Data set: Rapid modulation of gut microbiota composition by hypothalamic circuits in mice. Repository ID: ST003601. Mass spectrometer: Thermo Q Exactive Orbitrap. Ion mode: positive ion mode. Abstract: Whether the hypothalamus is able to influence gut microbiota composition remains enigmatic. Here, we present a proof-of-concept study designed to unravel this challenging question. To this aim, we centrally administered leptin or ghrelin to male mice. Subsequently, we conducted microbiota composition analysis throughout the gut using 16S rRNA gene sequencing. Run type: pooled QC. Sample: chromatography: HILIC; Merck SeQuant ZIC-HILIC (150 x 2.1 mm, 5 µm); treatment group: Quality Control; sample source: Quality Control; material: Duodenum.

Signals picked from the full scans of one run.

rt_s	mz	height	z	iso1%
366	138.0661	3.0e4	-	-
366	242.1497	2.3e4	-	-
366	145.9793	2.0e4	-	-
370	146.9803	1.1e6	-	-
370	314.2322	9.4e5	1	22
370	174.1488	5.2e5	1	11
370	156.1383	4.7e5	-	-
370	300.2894	1.5e5	-	-
370	410.2899	1.3e5	-	-
370	550.3514	1.0e5	-	-
370	205.0819	8.1e4	-	-
370	168.1383	7.2e4	-	-
370	444.3679	6.4e4	-	-
370	151.0965	5.7e4	-	-
370	538.2803	5.4e4	-	-
370	105.9534	4.5e4	-	-
370	184.9856	2.5e4	-	-
370	68.0451	2.1e4	-	-
373	60.0447	6.0e5	-	-
373	386.2898	5.5e5	1	24
373	83.0806	3.4e5	-	-
373	130.1087	2.0e5	-	-
373	66.0340	1.7e5	-	-
373	119.1382	1.4e5	-	-
373	312.2166	8.5e4	-	-
373	574.3133	6.6e4	-	-
373	300.2163	6.2e4	-	-
373	231.1702	4.0e4	-	-
373	441.3398	3.2e4	-	-
373	167.0928	2.9e4	-	-
373	175.1310	2.3e4	-	-
373	180.0879	2.2e4	-	-
373	222.1346	2.2e4	-	-
376	384.2741	4.7e5	1	26
376	761.3024	3.0e5	-	-
376	114.1277	1.4e5	-	-
376	450.2848	1.1e5	-	-
376	124.0870	6.8e4	-	-
376	169.1335	3.3e4	-	-
376	95.0851	2.9e4	-	-
